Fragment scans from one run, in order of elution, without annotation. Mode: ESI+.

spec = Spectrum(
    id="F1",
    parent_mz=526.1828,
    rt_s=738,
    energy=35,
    data=[
    (256.1093, 100),
    (284.0347, 51),
    (365.3288, 69),
    (406.2631, 71),
    (414.2714, 50),
    (479.7725, 79),
    (485.0801, 67),
    (492.1895, 63),
    (497.2124, 56),
    (499.5614, 46)
]
)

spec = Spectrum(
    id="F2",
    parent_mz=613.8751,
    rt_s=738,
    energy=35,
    data=[
    (267.0219, 26),
    (355.1657, 91),
    (357.1198, 48),
    (358.3839, 66),
    (501.9521, 100),
    (537.9210, 51),
    (595.2917, 56),
    (597.5363, 29)
]
)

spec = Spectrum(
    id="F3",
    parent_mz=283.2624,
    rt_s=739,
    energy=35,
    data=[
    (95.0350, 18),
    (109.0721, 11),
    (121.1241, 10),
    (123.1285, 7),
    (135.0778, 19),
    (149.0233, 18),
    (163.1299, 9),
    (236.9584, 9),
    (247.2777, 49),
    (265.1994, 100)
]
)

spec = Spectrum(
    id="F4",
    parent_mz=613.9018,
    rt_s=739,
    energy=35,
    data=[
    (523.9714, 100)
]
)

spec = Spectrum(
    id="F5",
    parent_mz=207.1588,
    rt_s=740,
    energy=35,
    data=[
    (89.0040, 19),
    (107.0059, 2),
    (119.0894, 2),
    (122.8329, 2),
    (133.0350, 44),
    (145.0765, 32),
    (150.9658, 100),
    (161.0304, 2),
    (166.0612, 3),
    (189.0934, 12)
]
)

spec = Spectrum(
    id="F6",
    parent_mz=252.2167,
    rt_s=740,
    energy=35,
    data=[
    (119.1314, 2),
    (192.9381, 3),
    (195.8943, 2),
    (207.0792, 100),
    (211.0279, 16),
    (224.2392, 3),
    (228.2838, 3),
    (234.0736, 33),
    (235.0616, 6),
    (237.9330, 2)
]
)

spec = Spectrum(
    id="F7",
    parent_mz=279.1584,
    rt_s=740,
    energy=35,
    data=[
    (148.9180, 39),
    (166.9682, 8),
    (192.8638, 2),
    (204.8789, 100),
    (221.0986, 4),
    (233.0449, 7),
    (237.1417, 5),
    (237.9281, 16),
    (243.1527, 6),
    (261.1167, 19)
]
)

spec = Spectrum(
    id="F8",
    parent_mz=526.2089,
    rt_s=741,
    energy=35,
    data=[
    (302.1022, 34),
    (365.2862, 44),
    (413.8067, 51),
    (467.1962, 65),
    (482.8532, 36),
    (484.8455, 55),
    (495.4053, 30),
    (508.2379, 100)
]
)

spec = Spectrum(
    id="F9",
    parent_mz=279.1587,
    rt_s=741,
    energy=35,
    data=[
    (149.0124, 33),
    (161.1152, 2),
    (166.9041, 11),
    (204.8005, 100),
    (221.2357, 2),
    (232.7931, 6),
    (237.1280, 3),
    (237.8934, 12),
    (243.1148, 7),
    (261.1554, 22)
]
)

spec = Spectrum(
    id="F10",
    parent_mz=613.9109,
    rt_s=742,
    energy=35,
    data=[
    (356.3686, 32),
    (357.3659, 100),
    (518.7711, 63),
    (550.2762, 67),
    (595.4583, 99)
]
)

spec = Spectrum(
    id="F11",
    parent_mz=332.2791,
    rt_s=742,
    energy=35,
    data=[
    (224.9950, 18),
    (255.9037, 11),
    (269.2238, 14),
    (274.1373, 9),
    (277.1431, 9),
    (288.0252, 9),
    (290.7927, 100),
    (308.7914, 10),
    (313.9410, 59),
    (315.1500, 9)
]
)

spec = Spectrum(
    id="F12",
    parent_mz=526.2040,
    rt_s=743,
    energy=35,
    data=[
    (286.1069, 100),
    (428.0628, 56),
    (463.1966, 24),
    (481.1761, 57),
    (484.8109, 28),
    (491.0836, 22),
    (508.0153, 95),
    (509.1199, 29)
]
)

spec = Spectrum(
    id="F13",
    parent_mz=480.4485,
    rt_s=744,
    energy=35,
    data=[
    (382.1152, 31),
    (387.8051, 22),
    (399.6599, 45),
    (419.2358, 20),
    (431.7232, 22),
    (439.6993, 43),
    (443.9388, 41),
    (460.9743, 28),
    (462.1432, 100),
    (463.0716, 38)
]
)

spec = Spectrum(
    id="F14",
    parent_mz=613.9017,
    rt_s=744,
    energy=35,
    data=[
    (267.0996, 18),
    (357.0635, 68),
    (477.9279, 31),
    (505.4922, 13),
    (567.6909, 47),
    (577.5453, 100),
    (597.1193, 20)
]
)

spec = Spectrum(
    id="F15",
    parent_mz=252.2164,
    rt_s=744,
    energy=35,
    data=[
    (104.1184, 8),
    (132.0595, 2),
    (150.9507, 5),
    (205.9324, 4),
    (207.0301, 100),
    (210.9845, 20),
    (228.9904, 4),
    (234.0609, 27),
    (235.0196, 7),
    (236.1073, 3)
]
)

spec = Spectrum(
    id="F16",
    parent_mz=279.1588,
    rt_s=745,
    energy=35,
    data=[
    (133.1555, 2),
    (148.9798, 24),
    (166.9811, 6),
    (204.7879, 100),
    (221.2241, 2),
    (233.0081, 5),
    (236.2086, 2),
    (238.0195, 7),
    (242.9663, 3),
    (261.1423, 19)
]
)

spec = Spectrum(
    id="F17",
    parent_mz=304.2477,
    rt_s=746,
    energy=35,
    data=[
    (199.1041, 8),
    (200.2174, 2),
    (258.0557, 7),
    (258.9659, 5),
    (262.7817, 23),
    (263.9732, 2),
    (268.2620, 3),
    (285.2390, 6),
    (286.2056, 43),
    (286.8127, 100)
]
)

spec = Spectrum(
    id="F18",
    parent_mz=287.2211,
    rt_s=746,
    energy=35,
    data=[
    (124.9378, 26),
    (174.9138, 66),
    (186.8383, 24),
    (199.2159, 49),
    (222.9664, 54),
    (225.0695, 100),
    (241.1765, 25),
    (250.8702, 24),
    (269.1149, 76),
    (270.1510, 55)
]
)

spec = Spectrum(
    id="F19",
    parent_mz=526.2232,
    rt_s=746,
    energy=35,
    data=[
    (429.3030, 35),
    (454.0698, 35),
    (463.4979, 32),
    (489.8638, 100),
    (509.3017, 27)
]
)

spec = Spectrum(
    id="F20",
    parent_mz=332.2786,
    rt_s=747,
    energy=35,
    data=[
    (172.1577, 9),
    (269.0538, 13),
    (286.0038, 21),
    (286.9412, 11),
    (290.7013, 93),
    (291.7563, 14),
    (296.7471, 8),
    (301.9633, 12),
    (313.9062, 100),
    (316.9563, 11)
]
)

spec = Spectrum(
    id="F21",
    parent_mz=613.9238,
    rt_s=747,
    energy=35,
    data=[
    (355.4039, 80),
    (359.0544, 100),
    (415.1922, 44),
    (415.9490, 94),
    (527.4916, 83),
    (534.8425, 31)
]
)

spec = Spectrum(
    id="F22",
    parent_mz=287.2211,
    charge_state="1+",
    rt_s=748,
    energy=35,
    data=[
    (124.8514, 28),
    (175.1165, 55),
    (198.9695, 23),
    (222.9131, 42),
    (225.1144, 34),
    (231.1039, 30),
    (241.1306, 24),
    (245.9920, 62),
    (269.0991, 100),
    (284.8315, 22)
]
)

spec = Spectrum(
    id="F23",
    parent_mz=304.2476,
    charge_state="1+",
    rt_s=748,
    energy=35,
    data=[
    (172.0457, 3),
    (199.0647, 15),
    (259.0798, 11),
    (262.2788, 6),
    (262.9984, 26),
    (263.8961, 4),
    (283.0446, 4),
    (286.2228, 96),
    (287.0199, 100),
    (290.0101, 4)
]
)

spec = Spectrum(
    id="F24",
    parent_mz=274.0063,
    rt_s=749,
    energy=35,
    data=[
    (131.0371, 14),
    (149.0732, 53),
    (163.2012, 33),
    (175.0121, 16),
    (201.1776, 15),
    (217.1355, 14),
    (232.8129, 100),
    (255.2004, 70),
    (255.8729, 90),
    (256.7125, 89)
]
)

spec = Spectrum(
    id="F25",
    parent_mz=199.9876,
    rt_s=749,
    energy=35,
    data=[
    (83.9758, 2),
    (97.1066, 2),
    (108.1431, 2),
    (112.0478, 3),
    (158.9157, 100),
    (163.1791, 3),
    (176.9121, 2),
    (181.2141, 2),
    (182.0837, 5),
    (183.0337, 5)
]
)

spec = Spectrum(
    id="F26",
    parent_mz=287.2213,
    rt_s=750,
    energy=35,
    data=[
    (125.0952, 34),
    (174.8997, 63),
    (187.1414, 51),
    (198.9448, 28),
    (223.0721, 17),
    (225.0619, 88),
    (245.2924, 29),
    (246.0045, 17),
    (269.1079, 100),
    (271.0364, 68)
]
)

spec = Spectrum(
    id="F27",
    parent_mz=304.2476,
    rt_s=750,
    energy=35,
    data=[
    (199.0739, 7),
    (219.0179, 2),
    (258.1288, 2),
    (258.7557, 6),
    (261.1608, 2),
    (262.9596, 25),
    (263.7660, 6),
    (277.0300, 2),
    (285.9498, 30),
    (286.7761, 100)
]
)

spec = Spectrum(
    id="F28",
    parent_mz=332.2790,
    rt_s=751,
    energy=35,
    data=[
    (202.1815, 31),
    (258.1537, 12),
    (272.1273, 12),
    (272.8651, 26),
    (287.0234, 21),
    (290.8531, 100),
    (309.9203, 12),
    (311.1804, 20),
    (313.9937, 36),
    (315.1199, 40)
]
)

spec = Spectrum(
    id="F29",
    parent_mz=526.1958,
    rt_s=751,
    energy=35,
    data=[
    (479.4861, 27),
    (480.5801, 100),
    (481.8934, 20),
    (484.7689, 38),
    (489.7942, 38),
    (505.7835, 16),
    (508.1500, 21)
]
)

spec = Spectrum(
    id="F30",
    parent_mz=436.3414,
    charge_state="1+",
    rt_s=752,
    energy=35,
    data=[
    (149.0530, 2),
    (260.1162, 3),
    (279.1468, 3),
    (390.9480, 100)
]
)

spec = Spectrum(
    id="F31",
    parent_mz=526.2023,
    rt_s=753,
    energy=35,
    data=[
    (379.0475, 13),
    (445.8417, 100),
    (473.3716, 11),
    (487.9334, 12),
    (507.6630, 25)
]
)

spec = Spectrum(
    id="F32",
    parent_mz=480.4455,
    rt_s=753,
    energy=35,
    data=[
    (282.9365, 15),
    (365.0803, 47),
    (391.3009, 52),
    (400.9417, 28),
    (403.2874, 15),
    (435.0613, 58),
    (459.5605, 33),
    (462.8347, 100),
    (464.3951, 42),
    (466.2958, 27)
]
)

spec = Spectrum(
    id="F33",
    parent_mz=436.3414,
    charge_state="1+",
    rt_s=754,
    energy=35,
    data=[
    (150.1000, 4),
    (345.6776, 3),
    (375.8992, 1),
    (381.1630, 2),
    (391.2777, 44),
    (392.1517, 100),
    (395.8690, 3),
    (396.9414, 2),
    (399.8235, 1),
    (419.7371, 2)
]
)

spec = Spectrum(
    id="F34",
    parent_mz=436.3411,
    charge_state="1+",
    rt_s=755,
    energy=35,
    data=[
    (149.0396, 2),
    (259.9502, 2),
    (278.7027, 1),
    (279.3158, 1),
    (390.4148, 18),
    (391.1528, 100),
    (394.6614, 2),
    (418.1078, 2)
]
)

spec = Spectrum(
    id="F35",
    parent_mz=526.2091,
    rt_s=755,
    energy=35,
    data=[
    (410.8553, 15),
    (461.2214, 100),
    (467.1996, 93),
    (488.0089, 21),
    (490.7216, 61),
    (508.4201, 31),
    (509.3976, 33)
]
)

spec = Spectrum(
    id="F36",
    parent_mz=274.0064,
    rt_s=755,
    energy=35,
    data=[
    (135.0072, 26),
    (149.1192, 16),
    (188.9815, 50),
    (217.2200, 32),
    (228.1130, 26),
    (229.2652, 50),
    (230.0804, 28),
    (255.1939, 82),
    (256.1601, 100),
    (257.1542, 56)
]
)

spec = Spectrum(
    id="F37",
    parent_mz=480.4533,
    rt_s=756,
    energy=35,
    data=[
    (318.2628, 44),
    (335.0169, 100),
    (350.3353, 23),
    (389.9878, 80),
    (433.9095, 73),
    (434.8098, 29),
    (443.8441, 41),
    (462.1100, 58)
]
)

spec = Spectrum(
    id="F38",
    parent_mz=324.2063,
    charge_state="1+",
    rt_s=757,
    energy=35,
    data=[
    (212.1158, 3),
    (268.1674, 100),
    (279.1014, 3)
]
)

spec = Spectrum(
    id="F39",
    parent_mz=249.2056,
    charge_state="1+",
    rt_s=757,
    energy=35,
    data=[
    (97.0398, 2),
    (100.9920, 4),
    (114.8392, 28),
    (116.9924, 11),
    (132.9077, 3),
    (172.9556, 100),
    (175.0757, 6),
    (193.1677, 2),
    (202.9930, 2),
    (231.0221, 7)
]
)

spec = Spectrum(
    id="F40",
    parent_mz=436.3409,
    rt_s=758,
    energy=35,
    data=[
    (149.0616, 4),
    (278.8503, 5),
    (343.0341, 2),
    (391.1671, 100),
    (395.0510, 2),
    (417.9240, 4)
]
)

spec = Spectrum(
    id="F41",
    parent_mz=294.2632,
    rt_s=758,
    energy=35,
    data=[
    (173.0727, 2),
    (231.1380, 1),
    (249.0876, 100),
    (252.8754, 3),
    (253.9345, 2),
    (276.0526, 4)
]
)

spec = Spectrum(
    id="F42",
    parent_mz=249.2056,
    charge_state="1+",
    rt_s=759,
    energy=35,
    data=[
    (100.9274, 8),
    (114.9300, 32),
    (116.9831, 12),
    (159.0071, 2),
    (160.9743, 2),
    (173.0112, 100),
    (174.8569, 8),
    (193.0849, 2),
    (203.0722, 3),
    (231.0064, 10)
]
)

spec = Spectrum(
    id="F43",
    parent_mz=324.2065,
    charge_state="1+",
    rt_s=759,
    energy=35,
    data=[
    (212.0636, 3),
    (268.1377, 100),
    (278.9976, 4)
]
)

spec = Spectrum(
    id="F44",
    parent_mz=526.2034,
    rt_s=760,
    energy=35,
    data=[
    (364.9297, 100),
    (379.0651, 64),
    (467.0231, 63),
    (480.3725, 80),
    (484.7949, 37),
    (488.1597, 60),
    (489.2990, 64),
    (508.0104, 21),
    (508.8416, 40)
]
)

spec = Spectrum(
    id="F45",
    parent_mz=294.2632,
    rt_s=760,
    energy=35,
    data=[
    (172.9818, 2),
    (207.1024, 1),
    (249.0644, 100),
    (252.9303, 4),
    (253.9824, 2),
    (270.8369, 1),
    (275.9361, 4),
    (277.0937, 1)
]
)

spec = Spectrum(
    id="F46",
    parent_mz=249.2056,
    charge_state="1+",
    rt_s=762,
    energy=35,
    data=[
    (100.9319, 5),
    (114.8956, 31),
    (116.9034, 12),
    (135.1577, 1),
    (173.0416, 100),
    (174.8349, 7),
    (193.0714, 2),
    (202.9723, 2),
    (204.9766, 2),
    (231.0990, 11)
]
)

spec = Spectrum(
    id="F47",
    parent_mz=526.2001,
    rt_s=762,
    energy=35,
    data=[
    (301.1417, 50),
    (453.9460, 38),
    (485.3289, 100),
    (490.1592, 90),
    (490.9247, 29)
]
)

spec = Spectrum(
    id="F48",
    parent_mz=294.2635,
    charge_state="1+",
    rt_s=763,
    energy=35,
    data=[
    (230.9376, 1),
    (238.1477, 1),
    (249.0371, 100),
    (252.9348, 2),
    (253.9232, 3),
    (276.0201, 3)
]
)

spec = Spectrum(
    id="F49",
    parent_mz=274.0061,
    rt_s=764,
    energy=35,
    data=[
    (135.0661, 26),
    (161.1180, 24),
    (163.1260, 68),
    (202.2247, 30),
    (214.8605, 36),
    (217.0193, 53),
    (229.8646, 43),
    (232.9576, 76),
    (255.2493, 100),
    (256.2423, 65)
]
)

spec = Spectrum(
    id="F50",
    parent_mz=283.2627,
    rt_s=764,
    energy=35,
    data=[
    (95.0153, 19),
    (107.0403, 10),
    (108.9757, 16),
    (121.0768, 12),
    (135.0515, 15),
    (137.0453, 8),
    (149.1146, 15),
    (242.0835, 8),
    (247.2067, 39),
    (265.2094, 100)
]
)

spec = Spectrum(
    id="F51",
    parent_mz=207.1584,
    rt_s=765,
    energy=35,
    data=[
    (88.9039, 21),
    (106.8930, 2),
    (132.9225, 42),
    (145.0005, 25),
    (151.0128, 100),
    (160.9780, 3),
    (165.1128, 2),
    (165.8014, 2),
    (189.1610, 9),
    (190.9293, 2)
]
)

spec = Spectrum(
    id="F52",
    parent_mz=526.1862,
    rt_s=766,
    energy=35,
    data=[
    (435.9993, 34),
    (473.1386, 54),
    (480.8456, 41),
    (483.8909, 42),
    (485.1191, 100),
    (489.9160, 66),
    (498.9100, 25),
    (500.8649, 84),
    (508.3145, 82),
    (523.0386, 76)
]
)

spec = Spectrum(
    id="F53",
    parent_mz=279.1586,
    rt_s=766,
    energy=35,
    data=[
    (148.9305, 34),
    (166.9099, 7),
    (204.8150, 100),
    (221.1147, 5),
    (233.0331, 6),
    (237.2684, 7),
    (237.9904, 13),
    (243.2834, 5),
    (250.9556, 4),
    (261.0491, 22)
]
)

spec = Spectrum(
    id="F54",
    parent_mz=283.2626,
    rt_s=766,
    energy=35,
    data=[
    (95.0628, 9),
    (96.9560, 8),
    (108.9631, 12),
    (121.0311, 13),
    (135.0517, 20),
    (149.0441, 10),
    (163.1388, 12),
    (247.1992, 34),
    (265.1922, 100),
    (266.9665, 14)
]
)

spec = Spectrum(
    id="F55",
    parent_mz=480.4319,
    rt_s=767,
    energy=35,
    data=[
    (167.0200, 22),
    (382.0614, 100),
    (396.3315, 87),
    (421.0535, 34),
    (435.0329, 70),
    (442.1020, 45),
    (444.2577, 26)
]
)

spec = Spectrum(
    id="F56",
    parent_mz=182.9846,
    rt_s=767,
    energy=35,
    data=[
    (104.9874, 2),
    (122.9883, 2),
    (141.8542, 100),
    (159.8079, 2),
    (165.0695, 3)
]
)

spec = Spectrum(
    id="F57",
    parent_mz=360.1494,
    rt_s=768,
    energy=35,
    data=[
    (163.0197, 6),
    (180.1564, 4),
    (186.0942, 4),
    (197.9326, 7),
    (288.8522, 11),
    (301.0891, 4),
    (306.8452, 14),
    (313.7860, 3),
    (318.9324, 7),
    (324.9390, 100)
]
)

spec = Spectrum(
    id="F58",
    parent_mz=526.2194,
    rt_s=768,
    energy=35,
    data=[
    (308.3354, 29),
    (419.0667, 84),
    (454.0892, 79),
    (463.1888, 65),
    (466.9331, 93),
    (508.2294, 100),
    (509.6194, 47)
]
)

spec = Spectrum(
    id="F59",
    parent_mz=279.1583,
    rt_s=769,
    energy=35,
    data=[
    (135.0562, 2),
    (149.0409, 27),
    (166.9848, 7),
    (201.1493, 2),
    (204.7801, 100),
    (221.2130, 3),
    (233.0064, 2),
    (237.9269, 16),
    (243.1527, 3),
    (261.1304, 15)
]
)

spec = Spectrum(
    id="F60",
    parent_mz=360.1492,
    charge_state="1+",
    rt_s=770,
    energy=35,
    data=[
    (126.9475, 6),
    (180.0411, 6),
    (198.0331, 9),
    (276.2106, 4),
    (276.9895, 4),
    (288.9057, 14),
    (306.9387, 10),
    (318.9368, 5),
    (324.6782, 100),
    (342.8150, 82)
]
)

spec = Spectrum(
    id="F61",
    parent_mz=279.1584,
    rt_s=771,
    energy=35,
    data=[
    (148.9299, 29),
    (166.9431, 7),
    (204.7631, 100),
    (219.1303, 4),
    (221.0531, 6),
    (223.1191, 6),
    (233.0816, 5),
    (237.9344, 10),
    (243.1799, 6),
    (261.1515, 18)
]
)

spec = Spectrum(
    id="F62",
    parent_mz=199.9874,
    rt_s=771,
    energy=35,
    data=[
    (84.0363, 3),
    (92.9865, 2),
    (98.0957, 2),
    (99.9174, 3),
    (108.0892, 2),
    (112.0150, 2),
    (122.0156, 1),
    (158.8876, 100),
    (181.9927, 3),
    (183.1050, 4)
]
)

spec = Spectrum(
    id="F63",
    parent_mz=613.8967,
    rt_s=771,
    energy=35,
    data=[
    (357.0020, 26),
    (359.0798, 100),
    (567.3559, 56),
    (570.9420, 96),
    (595.5424, 70),
    (597.2065, 51)
]
)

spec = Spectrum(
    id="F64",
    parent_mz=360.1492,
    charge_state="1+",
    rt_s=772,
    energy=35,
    data=[
    (144.9344, 6),
    (162.8586, 9),
    (180.0355, 5),
    (198.1393, 5),
    (276.8067, 5),
    (288.8911, 12),
    (306.6655, 12),
    (307.2778, 5),
    (324.8041, 100),
    (342.6636, 87)
]
)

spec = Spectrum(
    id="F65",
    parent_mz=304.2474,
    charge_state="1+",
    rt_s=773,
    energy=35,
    data=[
    (183.0847, 2),
    (185.9537, 3),
    (199.1093, 6),
    (227.1484, 2),
    (244.9722, 3),
    (257.9398, 3),
    (262.8593, 10),
    (264.0927, 2),
    (285.9449, 26),
    (286.7828, 100)
]
)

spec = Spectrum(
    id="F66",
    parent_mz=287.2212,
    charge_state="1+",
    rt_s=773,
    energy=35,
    data=[
    (111.0621, 22),
    (124.9973, 66),
    (175.0465, 29),
    (199.1375, 24),
    (224.9396, 70),
    (245.9926, 40),
    (246.9084, 21),
    (257.0638, 18),
    (269.0865, 100),
    (270.0157, 30)
]
)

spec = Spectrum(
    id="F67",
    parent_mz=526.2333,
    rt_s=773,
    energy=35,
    data=[
    (363.8655, 100),
    (433.7441, 20),
    (452.9890, 28),
    (469.9848, 48),
    (488.8288, 32),
    (489.7429, 32),
    (503.5704, 20),
    (507.8138, 30),
    (510.3941, 52)
]
)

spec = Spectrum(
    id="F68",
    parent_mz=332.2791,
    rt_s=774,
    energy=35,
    data=[
    (251.0376, 18),
    (254.0952, 12),
    (254.9899, 10),
    (269.1166, 23),
    (279.1617, 14),
    (285.7263, 11),
    (287.2261, 12),
    (290.7722, 57),
    (291.9883, 12),
    (313.7818, 100)
]
)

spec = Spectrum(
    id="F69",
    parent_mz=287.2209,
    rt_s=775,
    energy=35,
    data=[
    (111.0195, 38),
    (147.9877, 18),
    (174.9454, 100),
    (188.8435, 14),
    (223.0650, 19),
    (225.0287, 45),
    (241.0473, 17),
    (246.1281, 17),
    (268.7956, 92),
    (271.1382, 18)
]
)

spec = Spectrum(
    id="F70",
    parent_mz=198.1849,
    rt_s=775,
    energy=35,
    data=[
    (68.9541, 46),
    (81.0397, 54),
    (82.9399, 100),
    (92.9997, 42),
    (95.0078, 41),
    (97.0082, 85),
    (107.0270, 55),
    (111.0398, 34),
    (114.0692, 31),
    (120.9680, 51)
]
)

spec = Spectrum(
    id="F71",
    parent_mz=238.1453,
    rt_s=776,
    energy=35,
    data=[
    (163.9021, 23),
    (167.0225, 38),
    (168.2057, 14),
    (175.0274, 12),
    (177.9282, 36),
    (189.8084, 100),
    (191.8729, 21),
    (193.0785, 64),
    (197.0832, 13),
    (208.0002, 61)
]
)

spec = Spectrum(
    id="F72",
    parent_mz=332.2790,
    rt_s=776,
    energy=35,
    data=[
    (190.8786, 11),
    (211.2213, 9),
    (240.1626, 5),
    (268.9785, 16),
    (278.9685, 10),
    (286.1865, 8),
    (286.9200, 6),
    (290.8897, 14),
    (296.8468, 13),
    (313.9941, 100)
]
)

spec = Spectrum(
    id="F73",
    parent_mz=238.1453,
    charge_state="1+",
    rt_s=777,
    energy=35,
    data=[
    (163.9870, 17),
    (166.1325, 15),
    (167.0973, 27),
    (177.9924, 28),
    (189.8837, 100),
    (193.1634, 38),
    (196.9700, 21),
    (217.2355, 9),
    (219.9796, 36),
    (220.9833, 13)
]
)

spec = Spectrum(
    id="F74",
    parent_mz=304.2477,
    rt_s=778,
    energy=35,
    data=[
    (199.0210, 9),
    (244.1724, 7),
    (244.9775, 14),
    (259.0198, 7),
    (262.9407, 29),
    (263.8553, 4),
    (280.6937, 6),
    (283.3418, 3),
    (286.1680, 44),
    (286.8669, 100)
]
)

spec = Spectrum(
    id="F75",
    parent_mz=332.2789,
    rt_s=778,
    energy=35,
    data=[
    (164.9537, 9),
    (235.1269, 14),
    (240.0270, 8),
    (269.3220, 10),
    (272.1065, 17),
    (284.2839, 15),
    (286.9464, 21),
    (290.8901, 34),
    (296.0048, 16),
    (313.8244, 100)
]
)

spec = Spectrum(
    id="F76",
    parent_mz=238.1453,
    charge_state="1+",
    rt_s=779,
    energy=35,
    data=[
    (146.0188, 8),
    (163.9765, 21),
    (165.9868, 7),
    (167.0521, 20),
    (177.9576, 26),
    (189.8161, 100),
    (193.2163, 21),
    (196.9582, 11),
    (220.0972, 10),
    (221.9700, 5)
]
)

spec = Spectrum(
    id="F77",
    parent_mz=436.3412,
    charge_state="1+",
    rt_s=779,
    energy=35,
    data=[
    (149.0865, 1),
    (390.9235, 100),
    (419.1011, 2)
]
)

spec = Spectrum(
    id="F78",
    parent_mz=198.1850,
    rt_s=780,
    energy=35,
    data=[
    (68.9431, 39),
    (80.9761, 48),
    (93.0408, 46),
    (94.9681, 46),
    (96.9346, 100),
    (100.0131, 34),
    (106.9108, 52),
    (111.0146, 29),
    (120.9511, 56),
    (128.0579, 27)
]
)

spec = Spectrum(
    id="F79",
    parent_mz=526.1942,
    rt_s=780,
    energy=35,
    data=[
    (326.0215, 35),
    (435.9575, 31),
    (445.9672, 15),
    (479.9694, 34),
    (508.1022, 100),
    (509.9286, 97)
]
)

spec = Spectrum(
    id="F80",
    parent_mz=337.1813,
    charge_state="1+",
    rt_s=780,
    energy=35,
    data=[
    (238.1138, 6),
    (246.0489, 21),
    (264.0077, 7),
    (268.2909, 9),
    (274.8301, 10),
    (291.7742, 12),
    (293.1024, 100),
    (296.8910, 6),
    (320.2791, 11),
    (321.1464, 10)
]
)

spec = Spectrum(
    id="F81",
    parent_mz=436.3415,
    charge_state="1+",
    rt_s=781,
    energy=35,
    data=[
    (149.0365, 5),
    (278.8671, 4),
    (390.9542, 100),
    (417.9348, 1)
]
)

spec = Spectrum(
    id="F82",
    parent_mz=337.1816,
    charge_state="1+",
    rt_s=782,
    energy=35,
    data=[
    (146.1308, 12),
    (201.0561, 8),
    (226.2150, 10),
    (246.1999, 19),
    (291.8922, 17),
    (293.1485, 100),
    (294.9718, 16),
    (303.2608, 12),
    (319.9631, 10),
    (321.2589, 27)
]
)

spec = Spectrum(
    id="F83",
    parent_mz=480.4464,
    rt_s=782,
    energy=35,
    data=[
    (196.0587, 39),
    (266.9868, 58),
    (299.8007, 20),
    (317.2701, 37),
    (318.0858, 11),
    (350.8508, 21),
    (438.3127, 20),
    (439.3835, 32),
    (443.9499, 32),
    (461.9955, 100)
]
)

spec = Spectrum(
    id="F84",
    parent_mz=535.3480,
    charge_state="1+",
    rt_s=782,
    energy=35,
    data=[
    (265.0520, 5),
    (267.0419, 18),
    (281.1099, 36),
    (428.1559, 2),
    (444.6965, 1),
    (488.5925, 2),
    (494.0078, 1),
    (505.0623, 1),
    (517.1201, 3),
    (519.2723, 100)
]
)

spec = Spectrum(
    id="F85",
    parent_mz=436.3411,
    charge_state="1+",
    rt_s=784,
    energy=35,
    data=[
    (148.9580, 6),
    (278.6957, 2),
    (390.9340, 100),
    (417.8589, 1)
]
)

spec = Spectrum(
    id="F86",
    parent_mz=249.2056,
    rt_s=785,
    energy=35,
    data=[
    (101.0049, 6),
    (115.0146, 29),
    (116.9009, 12),
    (173.0008, 100),
    (174.8219, 9),
    (191.0894, 2),
    (193.0981, 2),
    (202.9262, 4),
    (221.1117, 1),
    (231.0115, 11)
]
)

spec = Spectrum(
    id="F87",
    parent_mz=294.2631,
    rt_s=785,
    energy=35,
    data=[
    (172.9183, 1),
    (231.1327, 1),
    (249.0934, 100),
    (253.0507, 1)
]
)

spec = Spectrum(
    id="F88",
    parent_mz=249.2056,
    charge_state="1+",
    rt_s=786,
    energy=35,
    data=[
    (101.0081, 6),
    (114.8789, 39),
    (116.9872, 20),
    (132.9001, 3),
    (135.0427, 2),
    (173.1592, 100),
    (174.9597, 9),
    (193.0954, 3),
    (202.9975, 4),
    (230.9988, 12)
]
)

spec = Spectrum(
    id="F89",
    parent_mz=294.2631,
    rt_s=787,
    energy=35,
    data=[
    (172.8562, 1),
    (230.9810, 1),
    (249.0490, 100),
    (253.0273, 2),
    (276.0603, 3)
]
)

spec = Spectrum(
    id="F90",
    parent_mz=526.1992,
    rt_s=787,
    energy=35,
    data=[
    (347.2422, 100),
    (365.2188, 92),
    (473.0891, 79),
    (481.7581, 53),
    (509.0388, 74)
]
)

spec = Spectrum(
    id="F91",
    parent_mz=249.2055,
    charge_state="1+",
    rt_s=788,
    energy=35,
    data=[
    (100.9031, 7),
    (114.9164, 30),
    (116.9944, 13),
    (132.9711, 2),
    (173.0408, 100),
    (174.8652, 8),
    (191.0134, 2),
    (193.1159, 2),
    (202.9980, 4),
    (231.0096, 9)
]
)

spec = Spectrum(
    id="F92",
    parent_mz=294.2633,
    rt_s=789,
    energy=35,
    data=[
    (173.0402, 1),
    (230.8524, 1),
    (248.9323, 100),
    (252.9921, 2),
    (253.9610, 2),
    (275.9705, 2),
    (277.0707, 1)
]
)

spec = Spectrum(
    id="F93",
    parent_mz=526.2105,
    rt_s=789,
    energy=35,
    data=[
    (275.2487, 66),
    (344.1606, 23),
    (347.1601, 100),
    (365.2408, 62),
    (410.1688, 21),
    (428.3903, 20),
    (473.3715, 19),
    (489.8373, 29),
    (496.1678, 93),
    (507.9761, 19)
]
)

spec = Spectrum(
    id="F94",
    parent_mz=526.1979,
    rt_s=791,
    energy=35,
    data=[
    (347.2402, 100),
    (365.0853, 42),
    (403.0485, 22),
    (428.2781, 30),
    (452.7324, 14),
    (454.9426, 19),
    (494.0200, 10),
    (502.4996, 11),
    (507.9756, 11),
    (511.8041, 11)
]
)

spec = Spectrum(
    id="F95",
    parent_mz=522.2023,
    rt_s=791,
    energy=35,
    data=[
    (198.8220, 16),
    (282.2440, 28),
    (324.6726, 100),
    (343.0051, 38),
    (416.1417, 17),
    (417.9846, 17),
    (475.9219, 16),
    (486.9451, 86),
    (504.6065, 25),
    (507.8938, 32)
]
)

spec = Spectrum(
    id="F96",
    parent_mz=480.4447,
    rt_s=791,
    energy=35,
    data=[
    (316.9900, 50),
    (318.3210, 58),
    (319.2566, 31),
    (415.8210, 38),
    (421.1003, 34),
    (435.3630, 69),
    (446.1132, 100),
    (456.4487, 42),
    (462.7094, 48),
    (469.2613, 41)
]
)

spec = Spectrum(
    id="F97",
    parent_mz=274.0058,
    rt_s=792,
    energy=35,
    data=[
    (148.8301, 53),
    (189.0198, 39),
    (203.1675, 45),
    (217.0172, 66),
    (232.9767, 85),
    (236.1331, 36),
    (246.2008, 32),
    (255.2348, 66),
    (256.2262, 100),
    (256.9880, 57)
]
)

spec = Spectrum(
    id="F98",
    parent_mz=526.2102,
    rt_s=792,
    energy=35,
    data=[
    (347.3389, 55),
    (365.3623, 100),
    (438.0652, 27),
    (445.2382, 30),
    (472.3112, 17),
    (479.7126, 25),
    (487.9756, 64),
    (507.2928, 22),
    (508.0687, 19),
    (509.8647, 83)
]
)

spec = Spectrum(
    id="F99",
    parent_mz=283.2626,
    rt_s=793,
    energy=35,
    data=[
    (95.0173, 18),
    (109.0445, 11),
    (121.1247, 13),
    (123.0707, 12),
    (135.0434, 17),
    (149.0419, 23),
    (163.2126, 8),
    (247.2609, 60),
    (265.1890, 100),
    (267.1526, 16)
]
)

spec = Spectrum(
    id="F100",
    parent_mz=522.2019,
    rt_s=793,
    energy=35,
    data=[
    (281.0510, 33),
    (324.8367, 80),
    (340.8297, 44),
    (342.9631, 36),
    (475.7048, 30),
    (478.6940, 24),
    (480.9070, 94),
    (485.9421, 26),
    (503.8233, 28),
    (504.9025, 100)
]
)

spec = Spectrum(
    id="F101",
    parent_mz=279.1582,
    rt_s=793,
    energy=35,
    data=[
    (148.9792, 30),
    (167.0213, 17),
    (200.9860, 3),
    (205.0168, 100),
    (223.1710, 4),
    (232.9055, 6),
    (236.7343, 4),
    (237.8082, 18),
    (251.1269, 4),
    (261.0220, 14)
]
)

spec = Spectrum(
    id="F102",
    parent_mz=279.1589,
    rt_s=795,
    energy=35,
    data=[
    (91.0567, 3),
    (148.9620, 30),
    (167.0201, 9),
    (204.9110, 100),
    (223.1436, 3),
    (233.0426, 5),
    (237.7386, 19),
    (243.1027, 4),
    (251.1686, 5),
    (261.0787, 17)
]
)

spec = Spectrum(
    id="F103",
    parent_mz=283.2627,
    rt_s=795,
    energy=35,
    data=[
    (95.0310, 11),
    (109.1108, 11),
    (121.0305, 11),
    (135.0815, 19),
    (148.9525, 15),
    (163.1301, 10),
    (177.1233, 7),
    (247.1979, 47),
    (265.0896, 100),
    (267.0387, 13)
]
)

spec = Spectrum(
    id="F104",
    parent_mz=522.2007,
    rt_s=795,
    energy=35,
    data=[
    (244.8762, 37),
    (281.3243, 100),
    (343.0000, 26),
    (377.2512, 30),
    (424.0411, 30),
    (476.2168, 54),
    (481.0578, 39),
    (485.8436, 46),
    (487.0391, 48),
    (505.4634, 46)
]
)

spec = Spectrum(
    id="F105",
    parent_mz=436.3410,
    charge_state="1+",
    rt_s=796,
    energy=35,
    data=[
    (280.0998, 2),
    (304.1557, 2),
    (328.9673, 2),
    (358.0689, 2),
    (378.0849, 4),
    (390.2120, 4),
    (390.8856, 9),
    (392.1692, 100),
    (418.9438, 6),
    (422.8592, 1)
]
)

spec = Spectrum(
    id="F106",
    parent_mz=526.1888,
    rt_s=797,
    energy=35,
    data=[
    (347.2044, 53),
    (365.0961, 100),
    (427.8662, 51),
    (430.9294, 26),
    (462.7874, 34),
    (467.2640, 29),
    (479.8696, 56),
    (490.2648, 36),
    (509.1121, 28),
    (511.1982, 52)
]
)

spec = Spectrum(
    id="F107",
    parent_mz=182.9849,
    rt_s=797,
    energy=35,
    data=[
    (105.0200, 2),
    (123.0219, 3),
    (138.9640, 1),
    (141.8891, 100),
    (164.9546, 3)
]
)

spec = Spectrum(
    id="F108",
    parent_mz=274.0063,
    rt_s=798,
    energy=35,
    data=[
    (163.1807, 15),
    (168.8271, 23),
    (189.1980, 18),
    (193.9255, 14),
    (201.1415, 22),
    (214.8874, 42),
    (217.1613, 37),
    (232.8260, 100),
    (245.7978, 20),
    (256.0919, 67)
]
)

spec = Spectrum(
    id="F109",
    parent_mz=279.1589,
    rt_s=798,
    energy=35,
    data=[
    (133.1356, 9),
    (148.9955, 100),
    (166.9833, 20),
    (221.2652, 15),
    (223.0498, 8),
    (232.9331, 14),
    (237.2141, 16),
    (237.8714, 34),
    (243.2670, 7),
    (261.0151, 53)
]
)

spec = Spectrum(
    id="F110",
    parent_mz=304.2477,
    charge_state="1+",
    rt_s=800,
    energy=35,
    data=[
    (110.8914, 2),
    (198.9300, 8),
    (227.0988, 3),
    (259.1456, 3),
    (262.8766, 29),
    (263.9897, 3),
    (280.8146, 4),
    (285.3089, 3),
    (286.1402, 31),
    (286.9131, 100)
]
)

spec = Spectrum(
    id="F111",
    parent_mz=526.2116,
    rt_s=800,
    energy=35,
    data=[
    (365.1057, 74),
    (390.8729, 21),
    (405.4672, 18),
    (428.0094, 24),
    (437.3163, 20),
    (491.0389, 22),
    (497.9776, 33),
    (508.1467, 100)
]
)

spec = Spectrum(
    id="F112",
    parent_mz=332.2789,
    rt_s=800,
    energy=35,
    data=[
    (223.2576, 11),
    (240.1681, 17),
    (247.2486, 27),
    (254.0625, 11),
    (269.2343, 58),
    (276.2590, 13),
    (286.0889, 28),
    (287.0533, 14),
    (290.8251, 28),
    (313.9768, 100)
]
)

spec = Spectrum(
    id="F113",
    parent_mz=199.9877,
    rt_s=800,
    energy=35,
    data=[
    (84.0376, 2),
    (97.0569, 2),
    (108.0535, 1),
    (111.0038, 2),
    (112.0628, 2),
    (158.8539, 100),
    (176.8027, 2),
    (181.1033, 3),
    (181.9945, 3),
    (183.0936, 5)
]
)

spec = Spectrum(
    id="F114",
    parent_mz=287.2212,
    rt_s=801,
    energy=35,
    data=[
    (124.8858, 22),
    (174.9189, 51),
    (187.0871, 31),
    (188.8318, 34),
    (199.0034, 42),
    (201.2440, 21),
    (225.0169, 78),
    (242.0724, 23),
    (269.0380, 100),
    (271.0024, 27)
]
)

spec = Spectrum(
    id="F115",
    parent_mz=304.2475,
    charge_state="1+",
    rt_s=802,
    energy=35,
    data=[
    (151.0643, 2),
    (198.9265, 8),
    (244.1498, 2),
    (259.0677, 5),
    (262.8839, 24),
    (263.9017, 2),
    (275.7216, 3),
    (285.9174, 13),
    (286.7629, 100),
    (287.9502, 3)
]
)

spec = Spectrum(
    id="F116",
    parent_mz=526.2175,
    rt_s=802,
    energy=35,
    data=[
    (394.4656, 100),
    (411.3458, 26),
    (464.1077, 28),
    (490.9737, 23),
    (499.1332, 72),
    (507.8965, 60)
]
)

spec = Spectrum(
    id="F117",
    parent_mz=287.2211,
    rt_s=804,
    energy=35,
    data=[
    (110.8854, 16),
    (125.0431, 19),
    (174.9266, 52),
    (199.1215, 54),
    (223.0007, 32),
    (224.9644, 45),
    (229.2359, 14),
    (245.8766, 39),
    (269.1501, 100),
    (270.8866, 31)
]
)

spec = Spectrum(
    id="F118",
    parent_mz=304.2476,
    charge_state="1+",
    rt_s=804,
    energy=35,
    data=[
    (165.9341, 3),
    (198.9435, 23),
    (245.2350, 3),
    (246.2162, 3),
    (259.0916, 9),
    (262.8955, 38),
    (263.8875, 5),
    (280.7730, 3),
    (286.1805, 78),
    (286.9780, 100)
]
)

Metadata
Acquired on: LTQ-FT (Thermo Fisher Scientific)
This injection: blank or medium control
Title: LC-MS analysis of parsley
